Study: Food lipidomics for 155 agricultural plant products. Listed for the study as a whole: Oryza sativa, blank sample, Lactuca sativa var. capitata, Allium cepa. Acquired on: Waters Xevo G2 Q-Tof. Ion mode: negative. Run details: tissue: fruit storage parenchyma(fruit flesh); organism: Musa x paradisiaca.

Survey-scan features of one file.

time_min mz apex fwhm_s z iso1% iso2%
0.08 178.8387 1.7e3 3 - - -
0.11 187.8630 7.4e2 3 - - -
0.13 197.8091 9.2e2 3 - - -
0.13 221.8400 7.6e2 5 - - -
0.14 180.8368 8.3e2 3 - - -
0.18 210.9500 7.8e2 2 - - -
0.19 221.8420 8.7e2 2 - - -
0.19 195.8108 9.1e2 2 - - -
0.23 377.0855 1.3e4 9 1 12 -
0.23 380.0889 8.2e2 8 - - -
0.26 341.1086 2.1e5 7 1 15 3
0.26 387.1144 2.2e4 7 - - -
0.26 683.2251 1.6e4 7 1 23 -
0.26 179.0548 1.4e4 6 - - -
0.26 404.1055 1.3e4 8 - - -
0.26 113.0237 5.7e3 6 - - -
0.26 143.0340 3.0e3 7 - - -
0.26 158.9750 1.5e3 6 - - -
0.26 131.0339 1.2e3 7 - - -
0.29 719.2003 1.1e3 9 - - -
0.29 100.9309 9.6e2 8 - - -
0.33 379.0811 5.0e3 6 - - -
0.33 721.2024 7.9e2 9 - - -
0.34 178.8415 2.9e3 11 - - -
0.34 180.8395 1.3e3 12 - - -
0.36 176.8430 2.0e3 12 - - -
0.37 227.1256 9.5e2 1 - - -
0.38 219.8432 9.3e2 3 - - -
0.40 180.9229 1.3e3 2 - - -
0.40 132.8673 1.7e3 2 - - -
0.40 134.8650 1.2e3 3 - - -
0.40 206.9729 9.0e2 3 - - -
0.42 176.8436 1.3e3 1 - - -
0.44 176.8399 1.1e3 1 - - -
0.45 219.8460 9.2e2 2 - - -
0.46 221.8430 9.4e2 5 - - -
0.47 211.1322 8.7e2 3 - - -
0.47 180.8386 1.2e3 10 - - -
0.52 195.8115 9.8e2 5 - - -
0.53 197.8081 1.1e3 4 - - -
0.54 219.8438 1.7e3 9 - - -
0.56 219.8469 1.3e3 2 - - -
0.57 199.8074 9.6e2 2 - - -
0.58 197.8074 1.1e3 4 - - -
0.60 178.8430 1.5e3 3 - - -
0.66 221.8450 7.8e2 3 - - -
0.67 257.8181 7.5e2 4 - - -
0.70 195.8131 1.0e3 6 - - -
0.73 221.8371 8.6e2 2 - - -
0.74 293.1749 1.2e3 9 - - -
0.74 320.7192 7.9e2 3 - - -
0.74 109.0409 7.5e2 4 - - -
0.75 178.8412 2.0e3 23 - - -
0.76 219.8444 1.6e3 4 - - -
0.82 160.8426 8.5e2 6 - - -
0.85 197.8058 8.6e2 2 - - -
0.85 197.8079 1.0e3 13 - - -
0.87 160.8414 9.2e2 2 - - -
0.91 219.8432 1.4e3 3 - - -
0.93 116.9271 1.0e3 2 - - -
0.97 195.8100 1.1e3 9 - - -
1.02 176.8423 1.8e3 4 - - -
1.02 180.8419 1.0e3 3 - - -
1.03 197.8051 7.7e2 2 - - -
1.05 109.0428 1.1e3 2 - - -
1.05 210.9486 8.4e2 2 - - -
1.07 221.8423 1.2e3 30 - - -
1.10 197.8075 1.5e3 3 - - -
1.11 219.8459 1.7e3 15 - - -
1.12 180.8398 1.1e3 10 - - -
1.14 219.8419 1.1e3 2 - - -
1.14 195.8111 7.8e2 6 - - -
1.14 322.7145 7.7e2 2 - - -
1.15 109.0400 1.0e3 2 - - -
1.18 255.8197 1.0e3 2 - - -
1.18 293.2158 9.0e2 2 - - -
1.18 195.8089 8.5e2 3 - - -
1.29 562.3148 1.8e3 7 - - -
1.30 197.8083 1.2e3 6 - - -
1.30 320.7166 7.8e2 3 - - -
1.32 255.8227 9.7e2 2 - - -
1.33 475.2659 8.6e2 5 - - -
1.33 257.8222 8.4e2 4 - - -
1.35 474.2617 3.4e3 5 - - -
1.35 176.8430 1.5e3 20 - - -
1.36 160.8424 7.5e2 4 - - -
1.43 100.9324 9.0e2 1 - - -
1.43 219.8467 1.4e3 6 - - -
1.43 197.8089 1.3e3 5 - - -
1.45 199.8070 7.5e2 2 - - -
1.45 109.0409 7.4e2 3 - - -
1.46 195.8103 9.6e2 17 - - -
1.47 295.2271 1.6e3 6 - - -
1.47 219.8438 1.5e3 6 - - -
1.48 293.2157 9.1e2 2 - - -
1.49 180.8392 1.2e3 25 - - -
1.49 263.8910 1.0e3 1 - - -
1.49 261.8947 7.9e2 2 - - -
1.50 197.8091 8.0e2 2 - - -
1.53 107.0210 7.9e2 2 - - -
1.54 325.1809 7.5e2 3 - - -
1.55 299.8599 7.5e2 1 - - -
1.58 303.9436 8.5e2 2 - - -
1.59 197.8073 1.4e3 17 - - -
1.60 178.8416 2.7e3 56 - - -
1.60 483.2755 9.1e2 5 - - -
1.61 483.2701 1.1e3 2 - - -
1.61 564.3289 2.3e3 6 1 35 -
1.64 476.2784 2.8e3 4 1 23 -
1.71 322.7158 9.2e2 3 - - -
1.71 257.8209 8.2e2 2 - - -
1.73 195.8108 9.7e2 8 - - -
1.76 221.8436 1.4e3 9 - - -
1.77 257.8152 9.0e2 2 - - -
1.78 339.1985 9.4e2 4 - - -
1.79 176.8421 2.0e3 16 - - -
1.81 485.2825 1.3e4 5 1 35 10
1.83 195.8141 7.8e2 3 - - -
1.88 176.8442 1.6e3 29 - - -
1.88 195.8101 1.0e3 3 - - -
1.89 219.8460 1.8e3 28 - - -
1.91 540.3304 3.2e3 5 - - -
1.93 452.2783 6.2e3 4 1 22 -
1.98 221.8410 1.3e3 2 - - -
2.01 221.8458 1.2e3 2 - - -
2.03 221.8425 1.5e3 8 - - -
2.04 257.8196 7.8e2 5 - - -
2.04 195.8090 1.1e3 8 - - -
2.04 478.2930 1.1e3 3 1 20 -
2.05 219.8466 1.8e3 9 - - -
2.05 195.8121 8.7e2 6 - - -
2.07 180.8397 9.5e2 3 - - -
2.12 221.8394 9.4e2 2 - - -
2.14 100.9330 1.3e3 2 1 13 -
2.17 600.3450 1.3e3 5 - - -
2.18 610.3744 1.6e4 5 1 35 9
2.19 550.3535 1.8e3 5 1 40 -
2.19 180.8428 1.0e3 4 - - -
2.25 221.8436 9.3e2 3 - - -
2.27 257.8229 7.4e2 7 - - -
2.31 180.8388 1.1e3 8 - - -
2.33 322.7184 7.7e2 2 - - -
2.34 109.0410 1.1e3 8 - - -
2.36 221.8435 1.5e3 9 - - -
2.37 378.1460 8.8e2 4 - - -
2.38 440.0575 1.7e3 4 - - -
2.38 438.0612 1.1e3 3 1 18 -
2.38 158.9773 9.6e2 3 - - -
2.38 199.8048 8.3e2 7 - - -
2.39 277.2181 1.6e4 3 1 21 -
2.39 219.8455 1.9e3 11 - - -
2.39 396.1167 8.7e2 3 - - -
2.40 377.1444 1.1e3 4 - - -
2.42 195.8117 1.2e3 17 - - -
2.43 322.7146 8.5e2 2 - - -
2.47 176.8434 1.9e3 12 - - -
2.48 109.0391 9.7e2 1 - - -
2.49 195.8094 8.1e2 2 - - -
2.50 219.8449 1.8e3 6 - - -
2.50 253.2164 7.5e2 2 - - -
2.53 178.8427 2.1e3 30 - - -
2.55 221.8416 1.4e3 8 - - -
2.55 257.8185 1.4e3 2 - - -
2.55 255.8242 9.8e2 5 - - -
2.56 221.8452 1.0e3 3 - - -
2.57 176.8443 1.8e3 4 - - -
2.57 180.8381 8.7e2 5 - - -
2.58 195.8122 1.0e3 3 - - -
2.58 180.8437 9.1e2 4 - - -
2.59 257.8192 7.9e2 5 - - -
2.66 195.8097 1.3e3 6 - - -
2.66 279.2343 1.2e4 3 1 20 -
2.66 440.0799 7.9e2 3 - - -
2.68 279.2322 1.3e4 4 1 17 -
2.68 379.1584 1.0e3 3 - - -
2.68 398.1303 9.3e2 4 - - -
2.70 100.9316 1.7e3 5 - - -
2.71 257.8210 1.2e3 7 - - -
2.75 221.8430 1.0e3 12 - - -
2.75 255.8197 7.4e2 5 - - -
2.82 221.8443 9.6e2 2 - - -
2.83 257.8181 7.6e2 6 - - -
2.87 176.8446 1.4e3 8 - - -
2.87 221.8430 9.7e2 3 - - -
2.88 219.8450 1.9e3 11 - - -
2.88 180.8397 1.3e3 18 - - -
2.89 255.2334 8.4e3 3 1 15 -
2.89 158.9749 1.2e3 11 - - -
2.91 355.1595 2.0e3 4 - - -
2.91 255.8223 8.3e2 12 - - -
2.91 299.2049 8.2e2 3 - - -
2.91 257.8196 7.4e2 2 - - -
2.96 671.4709 8.0e2 2 - - -
2.97 282.2521 8.3e2 3 - - -
2.97 180.8419 9.7e2 3 - - -
2.98 219.8474 1.2e3 4 - - -
2.98 381.1768 9.4e2 3 - - -
2.98 281.2469 5.0e3 3 - - -
2.98 158.9783 8.8e2 4 - - -
3.00 605.4044 2.1e3 3 1 42 -
